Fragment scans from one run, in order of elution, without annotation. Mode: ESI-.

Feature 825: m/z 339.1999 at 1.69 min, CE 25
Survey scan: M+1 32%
mz <- c(339.1998, 84.7977, 293.2117)
rel_int <- c(100, 1, 1)

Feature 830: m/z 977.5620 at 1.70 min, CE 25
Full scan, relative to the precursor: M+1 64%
mz <- c(303.2328, 279.2328, 500.2785, 476.2781, 214.0484, 259.2428)
rel_int <- c(100, 83, 59, 47, 7, 5)

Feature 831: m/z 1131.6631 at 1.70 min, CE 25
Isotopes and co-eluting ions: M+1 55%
mz <- c(552.3100, 504.3099, 279.2330, 528.3091, 327.2328, 303.2329, 283.2427, 612.3341, 242.0795, 564.3295, 588.3320, 224.0685)
rel_int <- c(100, 96, 79, 60, 58, 50, 17, 8, 8, 7, 5, 4)

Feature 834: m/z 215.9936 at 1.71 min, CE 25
mz <- c(215.9929, 144.0085)
rel_int <- c(100, 2)

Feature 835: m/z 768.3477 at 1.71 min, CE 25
mz <- c(327.2328, 524.2780, 283.2427, 214.0481, 196.0371, 229.1956)
rel_int <- c(100, 90, 35, 7, 5, 4)

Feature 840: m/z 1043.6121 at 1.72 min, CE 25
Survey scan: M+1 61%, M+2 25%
mz <- c(524.2780, 327.2328, 303.2328, 500.2783, 283.2430, 279.2329, 476.2782, 214.0482, 196.0375, 229.1961)
rel_int <- c(100, 93, 63, 38, 31, 22, 13, 9, 8, 4)

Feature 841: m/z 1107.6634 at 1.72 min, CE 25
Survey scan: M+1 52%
mz <- c(504.3096, 528.3095, 303.2328, 279.2328, 564.3310, 588.3308, 242.0797, 224.0686)
rel_int <- c(100, 98, 77, 72, 9, 7, 5, 5)

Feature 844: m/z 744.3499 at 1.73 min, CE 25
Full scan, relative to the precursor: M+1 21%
mz <- c(303.2328, 500.2783, 259.2428, 214.0480)
rel_int <- c(100, 57, 5, 4)

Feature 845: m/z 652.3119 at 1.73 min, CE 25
mz <- c(303.2327, 500.2781, 228.1079, 259.2422, 214.0477, 152.9949, 228.0838)
rel_int <- c(100, 41, 5, 5, 5, 5, 4)

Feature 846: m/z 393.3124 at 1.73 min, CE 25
mz <- c(393.3177, 131.0817, 375.2644, 114.0187, 116.9280, 131.0455, 301.2265, 278.2500, 375.1295, 349.3225, 99.9248, 115.9203)
rel_int <- c(100, 54, 21, 7, 6, 5, 5, 4, 3, 3, 3, 3)

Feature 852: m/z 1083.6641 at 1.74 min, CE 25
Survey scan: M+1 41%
mz <- c(504.3097, 279.2328, 564.3314)
rel_int <- c(100, 68, 8)

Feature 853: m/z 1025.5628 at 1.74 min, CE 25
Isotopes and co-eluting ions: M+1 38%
mz <- c(303.2330, 524.2784, 327.2332, 500.2785, 283.2433, 214.0479, 259.2434, 196.0381, 229.1959)
rel_int <- c(100, 72, 71, 59, 24, 10, 6, 6, 4)

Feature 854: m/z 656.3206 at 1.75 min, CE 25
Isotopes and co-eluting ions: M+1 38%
mz <- c(327.2329, 656.3212, 524.2783, 283.2430, 112.9846, 268.0590, 196.0378, 152.9950, 214.0490, 279.2327, 229.1952, 566.2891, 476.2779)
rel_int <- c(100, 89, 76, 37, 28, 26, 24, 21, 7, 5, 5, 5, 4)

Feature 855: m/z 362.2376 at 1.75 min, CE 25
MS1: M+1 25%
mz <- c(362.2371, 301.2214, 202.9283, 118.0501)
rel_int <- c(100, 1, 1, 1)

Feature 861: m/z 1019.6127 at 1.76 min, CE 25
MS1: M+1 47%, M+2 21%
mz <- c(303.2328, 500.2781, 279.2328, 476.2783, 259.2429, 214.0480)
rel_int <- c(100, 70, 25, 18, 5, 4)

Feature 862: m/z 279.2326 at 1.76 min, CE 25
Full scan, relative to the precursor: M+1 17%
mz <- c(279.2328, 279.1601, 279.3065)
rel_int <- c(100, 1, 1)

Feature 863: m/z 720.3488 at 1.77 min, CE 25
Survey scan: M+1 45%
mz <- c(279.2328, 476.2780)
rel_int <- c(100, 63)

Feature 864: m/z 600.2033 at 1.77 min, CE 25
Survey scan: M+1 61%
mz <- c(600.2031, 152.9950, 564.1826, 196.8944, 582.1942, 303.2322, 279.9684, 141.9594, 179.8918, 540.1620, 78.9578, 205.9311, 235.9172, 523.1566, 277.9543, 301.2187, 596.1722, 457.2391, 222.9340, 140.0106, 180.8992, 204.9233)
rel_int <- c(100, 93, 48, 44, 43, 37, 32, 29, 29, 25, 24, 24, 21, 20, 19, 17, 12, 12, 12, 12, 10, 10)

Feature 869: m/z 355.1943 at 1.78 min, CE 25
mz <- c(355.1949, 88.7970, 134.8406, 280.1869)
rel_int <- c(100, 1, 1, 1)

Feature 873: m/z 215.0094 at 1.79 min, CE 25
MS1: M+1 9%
mz <- c(215.0093, 215.0585, 215.1273, 214.9610, 215.0484, 214.9703)
rel_int <- c(100, 1, 1, 1, 1, 1)

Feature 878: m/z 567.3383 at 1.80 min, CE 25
mz <- c(507.3184, 280.2363, 281.2392, 279.2329, 282.2422, 505.3130, 506.3157, 226.9482, 280.2025, 301.2128)
rel_int <- c(100, 84, 52, 38, 37, 18, 15, 7, 5, 5)

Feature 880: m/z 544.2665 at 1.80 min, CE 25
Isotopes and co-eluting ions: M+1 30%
mz <- c(279.2327, 476.2781, 152.9950, 457.2346, 544.2742)
rel_int <- c(100, 51, 39, 14, 4)

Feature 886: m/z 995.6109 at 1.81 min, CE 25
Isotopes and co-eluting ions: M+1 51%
mz <- c(279.2328, 476.2782, 303.2328, 500.2781, 196.0374, 214.0479)
rel_int <- c(100, 88, 12, 9, 4, 4)

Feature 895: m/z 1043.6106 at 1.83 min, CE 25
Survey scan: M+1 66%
mz <- c(524.2780, 327.2328, 303.2329, 279.2328, 476.2780, 500.2790, 283.2431, 196.0376, 214.0475, 229.1959, 301.2426, 301.2026)
rel_int <- c(100, 99, 61, 49, 41, 41, 36, 12, 10, 5, 5, 4)

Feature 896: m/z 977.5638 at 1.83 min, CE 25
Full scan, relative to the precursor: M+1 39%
mz <- c(303.2328, 279.2328, 500.2784, 476.2780, 214.0471, 196.0376)
rel_int <- c(100, 72, 61, 51, 6, 5)

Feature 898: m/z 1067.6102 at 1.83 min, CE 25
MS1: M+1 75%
mz <- c(303.2330, 327.2321, 500.2767, 524.2774, 283.2431, 228.1537, 196.0371, 647.5397, 333.2480, 144.8967, 447.8277, 167.1174)
rel_int <- c(100, 72, 68, 68, 18, 12, 10, 6, 6, 5, 5, 5)

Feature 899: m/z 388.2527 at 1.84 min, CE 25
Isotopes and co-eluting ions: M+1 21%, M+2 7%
mz <- c(388.2527, 97.0608, 301.2230, 97.0679)
rel_int <- c(100, 1, 1, 1)

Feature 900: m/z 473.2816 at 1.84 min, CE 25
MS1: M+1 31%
mz <- c(473.2822, 301.2229, 99.9246, 293.2119, 363.7854, 108.1089, 210.9798, 249.0500)
rel_int <- c(100, 2, 1, 1, 1, 1, 1, 1)

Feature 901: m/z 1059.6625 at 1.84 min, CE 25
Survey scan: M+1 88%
mz <- c(504.3096, 480.3094, 255.2323, 279.2328, 564.3305, 242.0778, 540.3312, 301.2244, 168.0571, 500.9800)
rel_int <- c(100, 95, 69, 60, 6, 5, 5, 5, 4, 4)

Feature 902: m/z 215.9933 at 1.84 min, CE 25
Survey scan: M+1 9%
mz <- c(215.9928, 144.0081)
rel_int <- c(100, 1)

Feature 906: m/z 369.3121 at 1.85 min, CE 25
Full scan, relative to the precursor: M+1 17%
mz <- c(369.3122, 131.0817, 325.3223)
rel_int <- c(100, 37, 5)

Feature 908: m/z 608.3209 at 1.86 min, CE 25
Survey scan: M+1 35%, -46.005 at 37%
mz <- c(279.2327, 476.2785, 608.3212, 196.0369, 112.9847, 268.0593, 152.9950, 518.2906, 227.2745, 327.2322, 255.2326)
rel_int <- c(100, 75, 68, 17, 16, 15, 15, 7, 5, 4, 4)

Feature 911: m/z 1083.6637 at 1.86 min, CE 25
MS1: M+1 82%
mz <- c(504.3096, 279.2331, 528.3118, 480.3114, 303.2321, 255.2335, 564.3342)
rel_int <- c(100, 64, 19, 17, 12, 9, 8)

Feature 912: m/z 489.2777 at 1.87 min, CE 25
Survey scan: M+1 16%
mz <- c(283.1103, 489.2708)
rel_int <- c(100, 7)

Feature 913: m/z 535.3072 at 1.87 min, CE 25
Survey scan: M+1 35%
mz <- c(307.2642, 535.3053, 152.9950)
rel_int <- c(100, 43, 8)

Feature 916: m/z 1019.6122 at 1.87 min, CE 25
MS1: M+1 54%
mz <- c(303.2330, 500.2783, 524.2776, 327.2330, 279.2326, 476.2799, 283.2426, 214.0487, 196.0376, 259.2428)
rel_int <- c(100, 71, 47, 45, 35, 35, 15, 9, 8, 4)

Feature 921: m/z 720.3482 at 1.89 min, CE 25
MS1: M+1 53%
mz <- c(279.2332, 476.2778, 174.9551, 301.2107, 255.2314, 110.9413)
rel_int <- c(100, 85, 7, 7, 5, 4)

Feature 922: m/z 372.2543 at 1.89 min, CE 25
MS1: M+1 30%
mz <- c(88.0393, 372.2538, 301.2109)
rel_int <- c(100, 92, 6)

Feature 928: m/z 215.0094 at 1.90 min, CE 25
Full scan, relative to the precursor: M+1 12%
mz <- c(215.0093, 215.1272, 214.9604, 215.0578, 214.9700)
rel_int <- c(100, 1, 1, 1, 1)

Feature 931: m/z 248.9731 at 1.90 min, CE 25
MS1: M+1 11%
mz <- c(248.9730, 229.2132, 151.0247)
rel_int <- c(100, 1, 1)

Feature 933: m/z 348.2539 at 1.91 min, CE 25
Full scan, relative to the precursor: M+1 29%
mz <- c(348.2549, 88.0393, 99.9246, 301.2303)
rel_int <- c(100, 70, 5, 5)

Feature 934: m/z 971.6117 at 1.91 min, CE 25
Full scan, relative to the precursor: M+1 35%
mz <- c(279.2329, 476.2783, 196.0371)
rel_int <- c(100, 89, 5)

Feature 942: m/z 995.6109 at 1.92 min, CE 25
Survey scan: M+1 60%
mz <- c(303.2328, 500.2783, 279.2324, 476.2791, 259.2434, 214.0479)
rel_int <- c(100, 67, 6, 6, 4, 4)

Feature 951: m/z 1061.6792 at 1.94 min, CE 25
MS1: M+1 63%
mz <- c(480.3095, 506.3248, 281.2485, 255.2328, 566.3470, 540.3306)
rel_int <- c(100, 92, 77, 37, 8, 8)

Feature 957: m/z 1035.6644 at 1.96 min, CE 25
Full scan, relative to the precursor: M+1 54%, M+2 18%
mz <- c(480.3094, 255.2328, 540.3305)
rel_int <- c(100, 37, 8)

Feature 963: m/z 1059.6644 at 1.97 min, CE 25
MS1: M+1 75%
mz <- c(480.3096, 504.3097, 279.2328, 255.2330, 564.3326, 540.3305, 224.0685)
rel_int <- c(100, 95, 65, 35, 8, 5, 5)

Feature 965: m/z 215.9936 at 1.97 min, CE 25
mz <- c(215.9933, 144.0083)
rel_int <- c(100, 2)

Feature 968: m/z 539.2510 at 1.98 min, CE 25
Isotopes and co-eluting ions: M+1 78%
mz <- c(493.2442, 479.2962, 254.2207, 255.2318, 480.3129, 283.2397, 335.1543, 253.2169, 224.1317, 225.0490, 152.8147)
rel_int <- c(100, 42, 37, 32, 31, 18, 14, 14, 9, 9, 8)

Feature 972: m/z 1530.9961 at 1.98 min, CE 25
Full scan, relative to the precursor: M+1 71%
mz <- c(480.3095, 255.2328, 540.3306)
rel_int <- c(100, 32, 13)

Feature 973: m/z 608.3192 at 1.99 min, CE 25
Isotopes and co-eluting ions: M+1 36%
mz <- c(112.9846, 279.2326, 608.3218, 476.2781)
rel_int <- c(100, 9, 8, 8)

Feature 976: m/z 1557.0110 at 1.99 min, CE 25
mz <- c(480.3095, 506.3250, 255.2328, 281.2483, 540.3312, 566.3462)
rel_int <- c(100, 48, 36, 30, 12, 7)

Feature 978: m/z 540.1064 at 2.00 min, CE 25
mz <- c(480.3095, 255.2327, 224.0692)
rel_int <- c(100, 95, 7)

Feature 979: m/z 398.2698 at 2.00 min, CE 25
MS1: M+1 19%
mz <- c(88.0393, 398.2692)
rel_int <- c(100, 65)

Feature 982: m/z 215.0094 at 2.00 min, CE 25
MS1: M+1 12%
mz <- c(215.0094, 215.1275, 215.0586, 214.9610, 215.0484)
rel_int <- c(100, 1, 1, 1, 1)

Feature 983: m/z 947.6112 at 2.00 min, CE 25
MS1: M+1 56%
mz <- c(452.2783, 255.2328, 196.0375)
rel_int <- c(100, 79, 7)

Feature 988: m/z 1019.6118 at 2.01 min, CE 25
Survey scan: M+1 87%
mz <- c(327.2329, 524.2784, 283.2431, 452.2761, 255.2335, 214.0484, 196.0373, 227.2819, 229.1956)
rel_int <- c(100, 100, 33, 13, 8, 8, 5, 5, 4)

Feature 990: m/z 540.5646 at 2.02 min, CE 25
mz <- c(480.3098, 255.2329, 224.0691)
rel_int <- c(100, 96, 9)

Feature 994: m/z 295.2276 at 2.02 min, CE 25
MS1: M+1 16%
mz <- c(295.2276, 277.2181)
rel_int <- c(100, 1)

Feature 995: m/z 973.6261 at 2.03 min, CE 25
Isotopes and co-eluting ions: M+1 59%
mz <- c(452.2783, 255.2327, 281.2485, 478.2935, 196.0375)
rel_int <- c(100, 77, 31, 19, 6)

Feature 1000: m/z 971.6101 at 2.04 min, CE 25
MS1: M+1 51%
mz <- c(279.2329, 476.2783, 452.2790, 255.2327, 196.0374)
rel_int <- c(100, 92, 52, 40, 6)

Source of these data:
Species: Mus musculus
MS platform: Thermo Q Exactive Plus Orbitrap
This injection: genotype: wild type; material: liver; treatment: 24 h fasting, no NAC; method: negative mode, reversed phase C18; chromatography: Reversed phase; ACQUITY UPLC CSH C18 (100 x 2.1mm,1.7um)
Study: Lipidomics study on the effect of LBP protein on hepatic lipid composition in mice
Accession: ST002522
